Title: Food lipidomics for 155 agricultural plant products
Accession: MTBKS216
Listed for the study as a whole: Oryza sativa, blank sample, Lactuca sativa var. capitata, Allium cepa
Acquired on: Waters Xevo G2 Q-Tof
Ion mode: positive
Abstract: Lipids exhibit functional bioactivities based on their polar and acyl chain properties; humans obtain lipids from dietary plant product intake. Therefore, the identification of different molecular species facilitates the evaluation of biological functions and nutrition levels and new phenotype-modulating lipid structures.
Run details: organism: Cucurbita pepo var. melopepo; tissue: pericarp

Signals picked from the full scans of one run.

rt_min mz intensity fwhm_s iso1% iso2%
5.32 790.631 4.0e2 10 - -
5.35 858.623 9.4e2 6 - -
5.35 789.606 7.3e2 10 - -
5.38 207.163 2.6e2 16 - -
5.39 954.568 1.3e3 14 - -
5.39 782.579 8.4e2 16 - -
5.39 451.349 8.2e2 14 - -
5.39 391.292 8.2e2 20 - -
5.39 392.287 5.8e2 10 - -
5.39 849.668 5.3e2 8 - -
5.42 784.665 9.4e2 8 - -
5.42 545.496 3.4e2 14 - -
5.42 167.037 3.2e2 12 - -
5.42 660.599 3.1e2 10 - -
5.45 845.620 1.2e3 11 - -
5.45 974.739 8.1e2 11 - -
5.45 149.932 7.7e2 14 - -
5.45 885.525 5.9e2 14 - -
5.45 209.081 2.4e2 10 - -
5.48 953.583 1.3e3 10 - -
5.48 1049.714 1.1e3 8 - -
5.48 780.537 1.0e3 22 - -
5.48 817.648 9.9e2 11 - -
5.48 188.955 7.5e2 14 - -
5.48 1562.121 6.8e2 12 - -
5.48 578.520 5.5e2 10 - -
5.48 782.538 4.9e2 12 - -
5.48 881.707 4.2e2 17 - -
5.48 714.508 4.2e2 17 - -
5.52 391.284 1.2e3 45 - -
5.52 900.723 7.6e2 8 - -
5.52 900.746 6.2e2 11 - -
5.52 406.270 3.6e2 9 - -
5.55 897.560 1.2e3 12 - -
5.55 550.416 9.4e2 10 - -
5.55 790.629 5.9e2 12 - -
5.55 573.504 3.6e2 14 - -
5.58 907.501 3.3e2 13 - -
5.60 810.683 1.0e3 9 - -
5.60 860.641 8.5e2 6 - -
5.60 791.627 5.4e2 9 - -
5.60 199.169 4.0e2 10 - -
5.60 171.147 3.0e2 21 - -
5.61 943.549 6.0e2 16 - -
5.61 907.520 4.7e2 13 61 -
5.61 869.699 4.4e2 13 - -
5.61 563.513 2.5e2 7 - -
5.63 1574.153 1.1e3 6 - -
5.63 405.264 1.1e3 7 - -
5.63 813.594 8.8e2 8 - -
5.63 1192.844 6.9e2 8 - -
5.63 666.608 6.4e2 10 - -
5.63 992.615 5.2e2 7 - -
5.63 573.492 4.0e2 8 - -
5.63 781.539 3.9e2 19 - -
5.66 783.577 3.8e2 14 - -
5.66 678.635 3.2e2 9 - -
5.66 1004.763 2.9e2 12 - -
5.66 819.668 2.5e2 16 - -
5.69 190.959 9.7e2 29 - -
5.69 916.560 8.4e2 10 - -
5.69 1481.241 8.4e2 7 - -
5.69 188.958 6.8e2 8 - -
5.69 787.706 5.9e2 8 - -
5.69 660.607 3.3e2 11 - -
5.69 699.639 3.2e2 10 - -
5.73 687.634 1.0e3 10 - -
5.75 1058.769 8.9e2 11 - -
5.75 147.933 8.7e2 15 - -
5.75 977.756 8.1e2 9 - -
5.75 965.725 6.9e2 7 - -
5.75 573.482 6.5e2 13 - -
5.75 818.648 5.5e2 16 - -
5.75 690.502 3.7e2 9 - -
5.77 895.714 7.9e2 12 - -
5.77 896.683 4.9e2 13 - -
5.77 667.620 2.5e2 15 - -
5.80 837.662 5.8e2 21 - -
5.80 712.690 5.3e2 8 - -
5.80 848.597 4.5e2 9 - -
5.80 907.527 3.8e2 10 - -
5.80 785.616 3.0e2 11 - -
5.83 188.953 8.0e2 9 - -
5.83 425.287 7.7e2 14 - -
5.83 689.504 3.8e2 28 - -
5.83 902.750 3.2e2 16 - -
5.84 742.694 1.0e3 5 - -
5.84 551.420 8.6e2 16 - -
5.84 794.600 6.3e2 13 - -
5.84 780.580 4.8e2 15 - -
5.84 535.425 4.7e2 10 - -
5.84 908.526 3.8e2 5 - -
5.84 892.515 3.0e2 13 - -
5.86 832.702 9.9e2 12 - -
5.86 786.591 9.7e2 14 - -
5.86 713.661 4.1e2 13 - -
5.86 167.037 4.1e2 14 - -
5.88 908.740 6.5e2 9 - -
5.88 793.603 4.3e2 11 - -
5.91 813.620 9.0e2 6 - -
